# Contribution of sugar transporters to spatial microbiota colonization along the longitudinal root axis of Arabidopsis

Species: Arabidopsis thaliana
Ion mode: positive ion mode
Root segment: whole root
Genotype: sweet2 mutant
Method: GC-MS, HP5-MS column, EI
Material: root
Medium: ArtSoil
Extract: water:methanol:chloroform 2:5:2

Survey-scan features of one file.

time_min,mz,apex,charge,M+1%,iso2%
19.96,279.1,7.9e3,-,-,-
19.96,325.0,7.7e3,1,31,-
19.96,463.2,7.2e3,-,-,-
19.96,304.1,7.0e3,-,-,-
19.96,359.1,6.1e3,-,-,-
19.96,399.0,5.9e3,1,39,-
19.96,335.1,5.6e3,1,31,22
19.96,339.0,5.2e3,1,35,-
19.96,85.0,5.0e3,-,-,-
19.96,373.1,4.7e3,-,-,-
19.96,374.1,4.6e3,-,-,-
19.96,417.1,4.2e3,1,31,23
19.96,377.1,4.0e3,-,-,-
19.96,97.0,3.7e3,-,-,-
19.96,489.1,3.7e3,1,45,-
19.96,154.0,3.6e3,-,-,-
19.96,403.0,3.5e3,1,32,-
19.96,280.1,3.4e3,-,-,-
19.96,235.0,3.3e3,1,26,-
19.96,88.0,3.1e3,-,-,-
19.96,413.0,3.1e3,1,40,-
19.96,66.0,3.1e3,-,-,-
19.96,125.0,2.9e3,-,-,-
19.96,290.1,2.8e3,-,-,-
19.96,481.2,2.7e3,1,50,29
19.96,577.2,2.6e3,1,56,-
19.96,375.1,2.3e3,-,-,-
19.96,468.2,2.3e3,-,-,-
19.96,405.1,2.2e3,-,-,-
19.97,503.2,2.2e4,1,45,-
19.97,369.1,1.6e4,1,36,26
19.97,267.0,1.3e4,1,26,28
19.97,505.1,7.8e3,1,37,17
19.97,416.0,5.6e3,-,-,-
19.97,263.1,5.4e3,1,25,-
19.97,475.0,3.9e3,1,35,-
19.97,459.0,2.5e3,-,-,-
19.97,461.0,3.5e3,1,42,-
19.98,197.0,9.0e3,1,24,-
20.01,284.1,5.3e3,-,-,-
20.01,213.1,5.3e3,1,24,-
20.01,111.1,5.0e3,-,-,-
20.01,83.1,4.7e3,-,-,-
20.01,159.0,3.1e3,-,-,-
20.01,95.0,3.1e3,-,-,-
20.02,239.2,1.9e4,1,22,-
20.02,201.1,8.7e3,1,21,-
20.02,329.2,5.2e3,1,33,-
20.02,71.1,3.7e3,-,-,-
20.02,139.1,2.6e3,-,-,-
20.02,313.2,6.1e3,1,34,-
20.02,417.1,3.3e3,-,-,-
20.02,98.0,3.0e3,-,-,-
20.10,82.0,2.5e3,-,-,-
20.10,145.1,5.3e3,-,-,-
20.10,143.0,4.2e3,-,-,-
20.10,70.1,3.6e3,-,-,-
20.10,231.1,3.3e3,-,-,-
20.10,84.1,2.9e3,-,-,-
20.10,99.1,2.7e3,-,-,-
20.10,131.1,1.0e4,-,-,-
20.10,117.0,8.5e3,-,-,-
20.10,97.1,5.6e3,-,-,-
20.10,159.0,5.2e3,1,18,-
20.10,247.2,5.0e3,1,22,-
20.10,85.1,4.3e3,-,-,-
20.10,98.1,4.0e3,-,-,-
20.10,95.0,4.0e3,-,-,-
20.10,112.1,3.9e3,-,-,-
20.10,139.1,3.5e3,-,-,-
20.10,81.0,2.9e3,-,-,-
20.10,246.1,2.9e3,-,-,-
20.10,170.0,2.5e3,-,-,-
20.10,228.1,2.5e3,-,-,-
20.10,171.1,2.3e3,-,-,-
20.11,201.2,1.2e4,1,21,-
20.11,313.2,1.1e4,1,25,10
20.11,329.3,7.9e3,1,28,-
20.11,111.1,7.7e3,-,-,-
20.11,71.1,5.7e3,-,-,-
20.11,213.1,5.6e3,-,-,-
20.11,132.0,5.1e3,-,-,-
20.11,113.1,3.4e3,-,-,-
20.11,157.0,3.3e3,-,-,-
20.11,172.1,2.9e3,-,-,-
20.11,109.1,2.8e3,-,-,-
20.11,67.0,2.6e3,-,-,-
20.11,129.0,9.1e3,-,-,-
20.11,83.1,6.1e3,-,-,-
20.11,229.1,3.5e3,-,-,-
20.11,469.4,3.1e3,1,43,-
20.11,91.0,3.0e3,-,-,-
20.11,173.1,2.9e3,-,-,-
20.11,215.1,2.7e3,-,-,-
20.11,123.0,2.5e3,-,-,-
20.11,367.3,2.3e3,1,31,-
20.11,148.0,1.8e4,-,-,-
20.11,204.1,1.1e4,-,-,-
20.11,185.1,6.1e3,1,22,15
20.11,156.0,3.2e3,-,-,-
